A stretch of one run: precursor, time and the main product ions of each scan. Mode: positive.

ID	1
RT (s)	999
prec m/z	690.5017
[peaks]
280.183|6.4
283.055|8.4
285.252|5.5
289.200|13.6
307.214|12.2
307.334|5.7
310.148|5.5
365.241|8.0
366.268|8.9
399.347|7.5
423.287|6.3
437.206|6.3
481.332|17.6
482.337|11.9
488.709|6.5
616.096|7.1
656.454|8.1
657.476|7.6
673.459|100.0
674.479|51.5
675.447|6.5
690.506|47.4

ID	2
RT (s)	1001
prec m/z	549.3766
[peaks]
457.347|1.0
458.361|0.5
475.369|1.8
476.359|0.6
493.395|0.7
547.342|0.5
549.374|100.0

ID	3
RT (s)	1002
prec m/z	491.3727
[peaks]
94.069|49.5
105.081|39.5
107.082|77.1
110.105|41.3
119.080|38.5
139.071|37.6
267.207|44.9
269.111|46.8
272.118|48.6
285.231|39.5
291.188|37.6
292.101|47.7
299.230|44.9
350.313|43.1
355.381|42.2
438.328|44.9
447.115|44.9
455.351|49.5
471.262|42.2
473.348|44.9
489.168|100.0
489.303|61.5

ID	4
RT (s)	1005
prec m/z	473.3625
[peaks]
105.077|45.8
108.100|38.1
110.108|38.1
265.208|36.5
267.182|39.0
296.134|100.0
305.207|38.1
326.218|46.6
343.104|40.7
355.159|36.5
357.251|50.0
358.126|40.7
364.308|44.1
380.105|39.8
394.294|52.6
399.087|42.4
400.338|39.8
403.304|72.9
423.302|38.1
438.314|39.0
453.310|37.3
454.343|59.3

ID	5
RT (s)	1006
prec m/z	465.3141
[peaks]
95.083|1.6
105.063|2.4
199.078|2.4
234.234|1.9
254.193|1.7
264.172|1.6
279.176|1.9
295.225|2.0
306.218|1.7
307.211|1.9
319.256|1.6
322.056|1.8
339.253|3.8
390.028|1.6
391.119|1.7
396.289|5.0
414.296|71.3
415.302|8.8
428.318|2.0
432.307|7.9
463.286|5.2
465.318|100.0

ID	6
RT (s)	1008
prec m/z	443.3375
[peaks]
91.054|22.0
95.084|16.0
97.060|23.0
105.064|17.7
109.073|16.0
273.213|16.0
279.194|17.0
283.200|16.7
285.227|16.0
300.109|16.0
303.239|36.7
321.239|77.0
322.247|23.7
353.286|51.7
371.290|54.7
382.335|35.0
389.299|100.0
395.283|17.0
407.328|87.0
423.312|29.7
425.314|21.7
441.314|97.0

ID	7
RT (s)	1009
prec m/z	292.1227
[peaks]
91.098|9.1
96.091|9.5
103.045|10.4
106.032|10.8
107.066|7.6
109.074|6.3
111.997|8.9
131.040|10.4
132.968|4.8
138.990|4.5
161.077|10.0
164.028|11.3
179.053|9.7
198.003|11.7
262.106|8.9
264.111|10.6
265.140|9.5
266.172|5.8
273.182|3.9
273.981|9.5
290.127|10.0
292.124|100.0

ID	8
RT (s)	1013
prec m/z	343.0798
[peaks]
91.054|1.7
96.081|1.0
107.010|1.1
118.040|11.7
119.055|1.0
121.032|1.7
123.043|0.9
125.017|2.2
262.958|1.0
268.027|2.7
281.047|1.4
282.042|1.1
283.063|1.5
293.043|2.2
297.039|5.6
298.029|1.0
299.061|2.6
310.045|1.5
315.086|1.0
323.192|1.0
328.074|1.8
343.082|100.0

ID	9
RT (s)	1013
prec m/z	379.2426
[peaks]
98.088|0.6
101.056|0.9
106.085|0.9
110.066|0.7
115.055|1.4
142.064|0.9
283.318|0.8
291.789|0.8
297.716|0.7
305.150|1.0
307.126|0.6
310.094|0.8
337.183|1.0
345.076|0.9
345.168|1.4
359.213|0.7
361.220|1.5
362.277|0.7
377.254|1.1
377.400|0.9
377.736|0.7
379.245|100.0

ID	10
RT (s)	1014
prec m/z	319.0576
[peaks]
104.045|11.2
106.058|9.2
109.114|11.7
113.002|10.9
132.073|10.4
165.051|12.2
199.884|4.3
244.956|5.3
257.977|14.0
259.143|6.9
268.089|16.8
278.154|4.8
282.169|4.3
284.121|11.2
285.198|6.4
286.111|15.0
300.143|28.0
304.039|20.9
305.029|9.4
317.159|18.6
317.246|8.6
319.056|100.0

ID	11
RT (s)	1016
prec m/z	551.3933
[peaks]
533.375|0.6
549.375|13.7
551.389|100.0

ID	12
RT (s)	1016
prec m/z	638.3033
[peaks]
259.113|8.7
277.137|17.0
278.137|5.8
327.143|32.1
345.163|100.0
346.152|32.4
363.167|39.1
431.190|90.4
432.195|16.5
449.199|46.3
450.197|12.2
517.227|23.7
518.246|10.0
535.237|40.8
536.232|16.3
546.604|5.9
603.255|11.7
604.289|5.4
621.271|17.1
622.269|5.5
635.405|5.9
636.439|10.1

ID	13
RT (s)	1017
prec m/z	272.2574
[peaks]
91.056|15.5
93.058|10.8
94.061|12.7
103.060|11.4
104.067|99.7
105.075|10.8
107.056|38.5
109.069|31.0
110.078|11.1
117.074|24.9
120.071|23.3
121.070|35.5
122.013|13.0
135.093|100.0
136.096|11.1
137.106|14.1
150.070|10.2
178.968|11.6
185.109|11.6
212.121|11.4
257.120|67.1
258.135|79.5

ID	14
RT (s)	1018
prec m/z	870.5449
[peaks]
103.986|11.1
120.081|100.0
288.138|44.4
299.204|72.2
330.188|27.8
339.026|65.3
350.283|19.4
414.310|80.6
417.253|55.6
432.078|26.4
491.367|22.2
493.385|38.9
501.319|26.4
523.278|44.4
545.550|52.8
560.331|51.4
608.366|34.7
754.543|41.7
765.801|6.9
794.092|16.7
834.195|38.9
854.478|34.7

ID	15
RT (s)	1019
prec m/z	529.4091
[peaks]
95.082|10.5
97.061|9.8
105.069|26.6
107.083|44.8
109.098|19.4
119.083|14.8
121.099|16.9
127.110|18.4
133.100|14.7
303.238|13.1
321.245|21.0
353.280|19.3
371.295|21.7
389.304|34.7
390.309|10.2
421.345|16.2
439.353|75.0
440.359|19.3
457.366|100.0
458.367|32.5
475.375|55.9
476.379|15.6

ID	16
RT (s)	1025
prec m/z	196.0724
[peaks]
92.041|39.4
95.053|36.5
106.034|54.8
107.057|54.8
108.089|55.8
117.103|61.5
120.079|37.5
121.047|31.7
122.007|53.9
123.082|100.0
133.027|64.4
166.126|21.2

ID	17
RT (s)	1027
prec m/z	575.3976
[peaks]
105.074|52.9
127.118|32.8
147.094|42.8
279.238|36.1
285.214|37.0
335.246|37.0
361.993|37.8
386.666|44.5
394.060|67.2
400.038|32.8
403.144|38.6
408.345|33.6
423.282|34.4
457.312|35.3
461.345|31.9
476.365|36.1
483.333|42.0
503.361|41.2
504.378|38.6
526.137|32.8
539.364|100.0
540.370|55.5

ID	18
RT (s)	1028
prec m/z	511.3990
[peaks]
95.085|21.9
105.109|22.9
121.098|32.9
123.094|29.5
148.054|23.3
264.130|100.0
294.248|24.8
303.208|23.3
324.234|24.3
351.256|31.9
371.301|32.4
422.355|21.9
439.346|78.1
442.299|21.9
455.346|47.6
457.366|60.0
458.372|35.7
461.214|24.8
473.347|59.0
477.263|23.8
493.274|25.7
495.409|24.8

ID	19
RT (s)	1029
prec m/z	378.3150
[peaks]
98.094|15.3
99.094|2.4
105.065|1.3
107.098|1.1
117.061|1.6
119.080|1.3
146.992|1.0
156.082|1.3
234.176|1.4
259.071|1.7
275.082|1.2
302.080|1.2
307.037|1.1
316.003|1.3
330.116|1.1
342.165|1.3
343.218|1.0
345.230|1.4
346.104|1.1
358.328|1.2
376.295|3.2
378.314|100.0

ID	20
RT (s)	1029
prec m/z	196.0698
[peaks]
93.039|49.1
94.101|5.1
95.081|35.6
109.070|35.6
121.045|52.5
123.068|100.0
124.065|54.2
148.063|36.5

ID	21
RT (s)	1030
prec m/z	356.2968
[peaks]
91.051|33.3
93.074|37.5
100.074|40.0
105.043|37.5
107.089|64.2
115.069|35.8
268.159|36.7
275.158|45.0
275.238|42.5
277.011|41.7
285.209|34.2
287.276|37.5
294.057|38.3
303.230|63.3
304.227|31.7
319.225|45.8
321.256|70.8
322.246|80.0
323.207|33.3
339.265|93.3
341.190|31.7
356.293|100.0

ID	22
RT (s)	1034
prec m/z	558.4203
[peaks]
107.080|13.4
109.093|9.7
117.095|24.6
121.099|10.1
123.091|8.8
175.125|12.1
291.224|31.2
351.247|16.0
367.264|9.4
417.296|10.4
435.342|8.6
467.345|14.0
485.357|45.2
486.371|14.1
488.326|17.7
503.364|58.7
503.528|12.0
504.372|24.3
505.366|18.6
541.391|100.0
542.363|9.4
543.385|12.7

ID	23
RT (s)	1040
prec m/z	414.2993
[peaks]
105.058|6.1
107.090|7.2
109.102|11.5
119.078|6.2
131.099|4.5
142.075|4.7
169.111|5.6
185.185|4.6
255.170|4.7
279.123|4.7
304.188|8.6
306.202|8.3
321.258|9.6
322.266|13.1
332.219|8.1
339.262|14.3
340.273|6.2
341.276|13.0
343.260|5.4
359.304|7.3
363.258|6.0
414.294|100.0

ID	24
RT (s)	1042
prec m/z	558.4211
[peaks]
107.087|7.3
109.096|4.0
117.086|22.4
127.108|6.2
281.213|6.1
291.208|8.8
301.219|3.8
349.253|5.8
385.264|4.3
453.329|7.6
471.344|38.9
472.354|11.0
489.355|100.0
490.358|27.3
507.365|59.5
508.370|13.0
525.376|46.1
526.376|9.7
541.395|21.2
542.388|5.1
543.389|26.6
544.394|9.5

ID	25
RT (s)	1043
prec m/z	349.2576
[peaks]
95.077|46.6
105.067|46.6
111.078|42.7
119.082|33.0
135.053|46.6
154.094|35.9
265.132|24.3
268.240|46.6
285.182|25.2
287.820|20.4
288.115|35.0
290.871|20.4
291.066|54.3
295.181|32.0
311.146|25.2
316.156|100.0
328.295|29.1
330.227|48.5
331.173|29.1
332.137|22.3
340.225|20.4
347.231|44.7

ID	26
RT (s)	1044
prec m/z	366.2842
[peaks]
91.049|10.6
97.060|14.1
99.076|39.0
112.072|14.1
115.073|57.3
116.076|8.9
145.098|10.9
157.133|45.2
158.128|18.0
233.162|10.1
269.099|9.9
287.148|11.9
290.186|12.3
308.164|10.1
312.043|10.1
333.991|9.4
348.090|11.1
348.895|9.1
349.259|100.0
350.259|18.0
350.396|10.4
364.249|32.1

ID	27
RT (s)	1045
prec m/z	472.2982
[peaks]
109.097|4.3
120.082|1.9
146.109|1.9
279.222|2.2
286.104|2.0
307.233|2.4
314.236|1.8
355.256|2.4
356.122|1.9
363.304|12.7
364.316|3.6
381.320|19.0
382.319|7.1
399.323|12.3
400.330|4.2
417.328|9.1
418.332|4.0
420.327|4.0
438.321|3.1
454.286|2.8
470.285|4.7
472.304|100.0

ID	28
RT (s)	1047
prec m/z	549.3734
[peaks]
151.109|0.7
279.158|4.1
297.034|0.7
303.190|0.8
358.988|0.7
361.233|1.1
392.323|1.0
414.309|2.9
415.300|0.9
440.102|0.9
442.979|0.9
457.378|1.1
475.369|1.7
476.364|0.7
493.401|0.8
499.298|0.7
511.345|1.3
534.378|0.9
546.228|0.8
546.358|0.9
547.353|3.7
549.374|100.0

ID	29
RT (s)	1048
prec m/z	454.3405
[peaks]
107.083|36.6
109.095|20.2
123.078|26.2
129.091|22.5
161.109|13.8
291.232|14.4
323.258|16.1
325.255|34.6
341.281|45.8
376.115|15.0
381.311|27.1
383.292|34.6
401.296|42.4
405.063|15.6
408.021|14.1
414.311|19.6
415.313|25.7
416.306|100.0
419.324|16.1
434.349|19.9
435.334|35.2
452.327|23.6

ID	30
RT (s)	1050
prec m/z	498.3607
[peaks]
115.075|62.9
129.114|69.1
157.125|77.8
212.841|51.9
275.205|59.3
290.183|46.9
307.196|50.6
310.105|46.9
322.154|97.5
327.206|77.8
375.219|61.7
401.214|49.4
422.146|50.6
423.267|46.9
432.220|48.1
443.307|60.5
461.313|55.6
464.266|48.1
478.256|46.9
482.081|46.9
482.294|100.0
496.326|69.1

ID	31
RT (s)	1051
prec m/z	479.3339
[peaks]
95.078|2.3
117.060|2.5
121.050|2.2
135.120|2.6
261.082|3.9
262.100|2.6
274.148|2.5
297.134|2.4
304.138|3.2
328.175|4.2
329.176|2.4
339.344|2.3
350.210|2.3
358.727|2.9
406.340|2.2
407.347|2.5
413.251|3.6
425.347|4.4
447.250|2.3
477.196|4.3
477.312|6.3
479.328|100.0

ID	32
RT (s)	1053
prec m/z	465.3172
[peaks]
106.079|1.4
116.069|1.4
119.081|1.8
136.086|1.3
267.197|1.2
279.833|1.3
281.216|1.2
284.263|1.6
297.211|1.4
331.076|1.4
341.287|1.3
346.256|1.5
352.054|1.3
411.286|1.2
413.305|1.3
414.302|2.9
420.220|1.2
430.290|2.8
431.293|1.6
433.310|1.6
463.305|36.1
465.317|100.0

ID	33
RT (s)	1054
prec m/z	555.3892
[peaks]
117.091|5.4
291.212|6.8
349.263|2.2
483.352|5.0
501.361|2.4
541.394|11.5
552.387|4.4
553.406|100.0

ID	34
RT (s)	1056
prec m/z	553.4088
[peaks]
117.084|0.8
279.156|1.0
303.197|1.0
327.200|0.5
401.308|0.5
519.352|0.7
535.377|0.5
546.843|0.6
549.357|0.5
550.377|1.8
550.779|0.6
551.198|0.6
551.384|15.8
553.404|100.0

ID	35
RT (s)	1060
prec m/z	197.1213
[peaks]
94.105|35.7
95.056|100.0
97.030|76.8
102.040|24.0
102.996|4.7
104.058|48.1
105.066|37.2
109.063|18.6
109.107|32.6
115.060|33.3
117.071|45.7
118.990|5.4
119.085|46.5
121.026|33.3
122.030|31.8
122.113|16.3
123.976|12.4
125.052|32.6
161.099|9.3

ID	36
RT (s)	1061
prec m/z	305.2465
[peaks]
91.048|36.8
95.082|79.8
99.044|23.3
105.069|81.0
107.079|100.0
108.056|20.2
109.075|48.4
110.100|17.8
111.120|59.7
116.068|17.4
119.085|18.6
121.096|17.4
125.103|22.5
128.056|19.0
131.096|34.9
133.098|45.7
135.116|24.8
149.134|40.7
151.110|18.6
157.090|19.8
159.076|17.8
269.214|26.0

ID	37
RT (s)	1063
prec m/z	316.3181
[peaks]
105.042|0.5
106.086|5.9
107.956|0.5
109.045|0.7
121.003|0.5
134.084|0.6
178.926|0.5
257.107|1.3
262.756|0.6
269.193|0.6
272.186|0.5
284.150|0.6
286.125|0.6
296.161|1.1
298.316|1.3
314.192|0.5
314.744|0.5
316.320|100.0

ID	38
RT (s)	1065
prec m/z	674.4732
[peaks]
116.092|7.4
133.080|7.1
253.134|6.6
284.090|8.4
291.212|8.4
297.222|6.8
308.176|6.4
324.180|6.0
326.139|6.3
327.207|9.8
331.295|7.4
332.162|7.7
363.257|16.3
364.252|7.2
385.240|9.5
414.084|6.9
450.071|6.9
541.334|6.8
542.103|6.8
565.374|14.0
672.391|7.1
674.464|100.0

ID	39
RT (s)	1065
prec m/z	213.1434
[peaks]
91.051|6.9
92.057|4.9
94.059|7.3
95.054|18.5
96.068|25.5
98.061|6.3
102.086|3.6
104.040|5.7
105.067|5.3
107.066|11.4
109.082|10.0
115.049|29.7
116.052|13.0
121.074|91.4
122.082|100.0
123.075|9.1
135.086|6.1
140.040|6.7
141.046|3.8
141.124|5.0
165.796|2.1
211.074|5.5

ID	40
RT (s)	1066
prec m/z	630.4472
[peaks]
91.049|9.3
113.027|12.9
121.098|10.2
133.096|9.5
248.054|11.7
277.232|11.7
341.216|9.5
349.087|10.5
363.245|22.4
400.239|10.2
440.226|10.0
453.316|14.4
461.266|9.8
494.390|11.7
497.310|15.1
516.210|10.7
517.240|14.4
598.318|11.7
613.450|10.7
615.455|12.0
615.640|9.8
630.444|100.0

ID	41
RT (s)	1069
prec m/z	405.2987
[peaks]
91.050|49.4
117.061|79.1
125.101|43.9
128.055|84.6
277.159|78.0
288.094|69.2
298.048|41.7
305.223|40.6
322.245|58.2
337.133|48.3
343.265|57.1
350.264|40.6
353.266|40.6
371.251|75.8
372.231|43.9
379.097|49.4
387.263|69.2
387.363|41.7
389.250|98.8
390.256|59.3
395.257|61.5
403.244|100.0

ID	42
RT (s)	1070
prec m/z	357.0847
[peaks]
95.076|3.0
105.067|6.2
109.062|5.2
265.075|7.8
266.079|19.5
267.090|3.2
283.078|4.0
294.072|4.9
295.078|3.8
297.088|2.7
298.055|4.9
303.227|3.0
305.251|12.8
306.230|3.5
311.083|18.0
312.084|6.2
321.242|3.0
323.253|2.9
339.081|17.2
340.085|6.9
355.194|4.7
357.087|100.0

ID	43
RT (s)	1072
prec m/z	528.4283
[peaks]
91.051|9.4
93.065|9.7
95.078|11.2
105.065|30.3
107.088|21.1
109.100|16.7
125.091|9.3
127.113|22.8
285.230|8.2
301.231|10.8
327.194|15.1
331.263|9.3
353.277|17.1
371.289|24.0
421.348|11.9
439.356|100.0
440.365|26.8
455.348|20.8
457.365|73.3
458.369|22.2
475.384|28.1
526.331|9.3

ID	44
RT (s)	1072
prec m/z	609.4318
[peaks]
116.079|9.2
128.111|8.0
288.954|7.4
312.124|7.4
316.103|10.0
363.279|8.0
371.210|7.6
386.229|10.8
407.346|7.4
451.259|8.4
483.127|9.6
494.233|9.4
495.172|10.0
560.373|9.6
569.215|8.0
572.395|10.2
575.253|8.6
575.408|9.4
588.586|7.8
591.378|8.0
607.394|43.5
609.433|100.0

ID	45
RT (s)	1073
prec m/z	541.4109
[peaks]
105.067|33.0
109.088|18.4
119.085|23.9
121.094|18.7
123.082|20.0
281.218|12.8
301.217|13.6
337.250|13.3
451.346|27.7
453.331|29.1
469.356|40.9
470.362|18.0
471.346|82.9
472.347|34.6
473.357|25.4
487.371|100.0
488.388|25.5
489.352|56.0
491.372|21.6
505.361|22.8
507.356|27.8
525.361|13.8

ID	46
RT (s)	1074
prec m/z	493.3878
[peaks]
91.045|27.7
101.001|23.3
105.076|34.0
107.080|42.7
109.097|59.2
121.092|52.0
127.131|25.2
145.096|26.7
262.151|25.7
272.230|21.9
295.106|21.4
300.050|21.4
316.042|25.2
321.289|24.8
331.286|28.1
369.291|24.3
391.202|20.9
421.345|41.3
439.346|54.8
443.291|24.3
477.282|28.6
491.322|100.0

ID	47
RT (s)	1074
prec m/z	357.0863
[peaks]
103.054|2.5
121.099|2.8
265.070|4.3
266.080|14.7
267.084|4.9
268.093|3.2
285.074|5.3
293.087|2.8
294.073|5.2
295.096|4.6
303.229|4.1
310.061|3.8
311.082|12.0
312.082|2.9
313.077|3.9
320.262|2.3
321.245|5.2
324.118|2.2
338.082|2.2
339.071|25.4
340.093|5.1
357.084|100.0

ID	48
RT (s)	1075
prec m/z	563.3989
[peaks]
146.104|26.2
176.104|30.6
281.207|25.1
289.204|26.8
409.179|27.3
417.175|26.2
433.265|24.6
446.991|31.7
471.341|31.2
472.340|33.9
475.383|28.4
489.360|100.0
491.395|24.6
507.376|53.6
508.363|25.1
544.412|30.1
546.281|24.6
546.376|27.9
549.074|27.9
560.418|24.0
560.995|31.7
561.362|43.7

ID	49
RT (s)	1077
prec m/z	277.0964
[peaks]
91.053|2.3
106.070|1.9
107.045|3.9
108.065|2.4
109.093|4.7
117.057|2.1
121.076|2.2
134.098|1.6
149.020|2.7
150.075|3.1
151.035|2.1
187.051|2.7
190.039|2.2
204.082|3.1
216.062|2.2
248.281|2.0
257.081|3.6
258.090|2.4
259.092|26.6
260.082|7.6
264.211|2.2
277.094|100.0

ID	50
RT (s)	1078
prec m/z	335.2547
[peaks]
103.052|51.8
113.014|39.5
119.143|30.7
119.930|31.6
135.088|40.4
157.097|48.2
162.106|25.4
270.071|31.6
275.098|35.1
277.202|36.8
300.133|58.8
300.230|30.7
301.270|30.7
303.076|100.0
304.034|35.1
305.074|27.2
317.205|43.0
318.172|34.2
319.085|31.6
319.195|25.4
319.271|34.2
333.198|28.1

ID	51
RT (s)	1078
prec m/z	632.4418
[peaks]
129.065|2.0
143.074|3.6
173.075|2.6
258.159|2.1
264.199|2.3
278.023|1.6
429.300|2.5
453.169|1.6
495.027|1.6
541.399|1.6
553.917|1.6
557.178|1.7
579.416|2.1
595.232|1.9
595.413|2.2
596.409|5.7
597.409|6.3
602.658|1.7
614.437|6.0
629.255|1.7
630.674|1.6
632.436|100.0

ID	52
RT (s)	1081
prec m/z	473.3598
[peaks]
97.062|65.6
105.067|40.6
109.061|64.1
110.053|40.6
148.104|36.0
156.052|39.1
292.257|37.5
299.027|34.4
338.248|38.3
359.959|36.7
365.248|41.4
373.280|41.4
381.307|37.5
385.285|38.3
404.331|33.6
414.049|33.6
420.289|46.1
421.289|100.0
430.153|50.0
438.323|44.5
455.341|48.4
471.331|91.4

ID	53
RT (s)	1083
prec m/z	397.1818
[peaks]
93.051|3.3
96.079|2.8
97.100|2.8
98.092|9.3
100.070|2.9
105.062|2.7
119.081|3.1
131.085|3.2
167.054|3.0
227.140|2.8
280.146|100.0
281.141|35.6
299.104|3.4
305.097|4.1
308.136|13.3
309.141|4.3
345.263|3.7
352.124|3.8
363.220|2.8
364.262|2.7
395.325|3.3
397.180|5.0

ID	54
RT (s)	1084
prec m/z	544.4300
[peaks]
105.064|7.6
107.082|10.1
119.087|9.0
125.089|7.6
127.107|8.1
319.229|11.1
387.292|12.4
437.350|9.0
453.337|14.3
455.351|28.3
461.361|11.5
471.340|46.7
472.348|24.4
473.359|100.0
474.358|31.1
489.356|75.1
490.361|22.5
491.372|94.2
492.368|35.3
507.364|26.6
508.364|25.6
509.371|23.8

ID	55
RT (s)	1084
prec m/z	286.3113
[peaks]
90.079|4.1
104.025|3.0
105.081|3.5
107.888|1.1
109.068|2.4
115.049|3.6
117.081|3.4
119.081|3.9
121.097|4.0
130.063|2.9
158.086|3.5
254.086|4.9
267.242|1.3
268.044|2.4
271.136|1.5
284.230|3.2
286.309|100.0

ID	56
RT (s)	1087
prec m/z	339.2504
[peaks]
93.068|12.1
95.074|21.8
107.066|22.1
108.055|12.6
109.088|23.2
122.054|15.3
129.066|14.4
260.171|10.3
269.300|10.0
280.200|12.6
293.139|10.9
296.218|15.3
303.209|10.6
305.245|100.0
306.246|20.0
307.191|13.2
308.080|11.5
321.233|21.8
322.256|10.3
323.261|37.4
336.688|10.9
337.210|12.9

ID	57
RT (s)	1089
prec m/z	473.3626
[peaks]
91.052|41.6
97.066|30.8
105.065|61.6
108.113|26.0
119.078|62.7
163.113|23.2
264.111|24.9
273.179|26.0
279.115|29.7
279.188|24.9
289.244|29.7
295.096|26.5
317.248|29.7
332.176|34.1
335.114|29.2
373.268|100.0
378.311|29.7
437.266|27.0
439.113|23.8
440.285|24.3
455.362|100.0
471.299|62.7

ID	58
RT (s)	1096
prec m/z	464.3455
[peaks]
95.080|5.9
105.075|3.2
107.082|6.0
119.086|7.7
129.065|2.4
131.081|2.6
133.100|3.5
291.183|3.4
306.181|2.8
321.252|5.0
322.255|4.0
331.165|2.5
339.268|25.2
340.257|3.7
347.227|4.2
410.298|2.6
428.312|100.0
429.314|27.8
429.494|3.4
430.323|2.7
446.335|7.8
447.330|3.3

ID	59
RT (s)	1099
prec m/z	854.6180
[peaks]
123.119|4.9
326.144|4.7
337.110|5.0
356.264|6.2
395.287|5.5
407.342|5.7
408.300|5.4
412.176|5.4
413.265|100.0
414.272|24.5
420.974|4.7
428.308|7.7
429.320|5.6
462.950|6.0
464.349|7.2
465.331|6.8
466.378|8.1
467.297|8.8
480.038|5.5
737.609|5.9
803.547|23.9
804.572|13.6

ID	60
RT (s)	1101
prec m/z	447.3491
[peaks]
95.080|56.9
105.066|100.0
115.080|50.0
121.098|42.2
133.142|44.8
264.172|38.8
274.111|43.1
279.102|42.2
282.119|50.9
295.042|45.7
327.260|54.3
333.237|52.6
360.121|38.8
366.041|47.4
377.252|64.6
411.303|40.5
413.299|67.2
414.313|64.6
428.145|38.8
428.307|79.3
429.157|37.9
445.270|85.4

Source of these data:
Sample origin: Bacteria (unidentified marine isolate)
Instrument: micrOTOF-Q II
Preparation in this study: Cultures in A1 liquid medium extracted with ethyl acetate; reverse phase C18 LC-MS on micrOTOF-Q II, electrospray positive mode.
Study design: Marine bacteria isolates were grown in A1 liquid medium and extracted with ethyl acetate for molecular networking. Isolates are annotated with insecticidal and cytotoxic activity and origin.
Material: bacterial culture extract
Insecticidal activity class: C
Method: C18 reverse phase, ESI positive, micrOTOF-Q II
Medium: A1 liquid medium
Extract: ethyl acetate
Title: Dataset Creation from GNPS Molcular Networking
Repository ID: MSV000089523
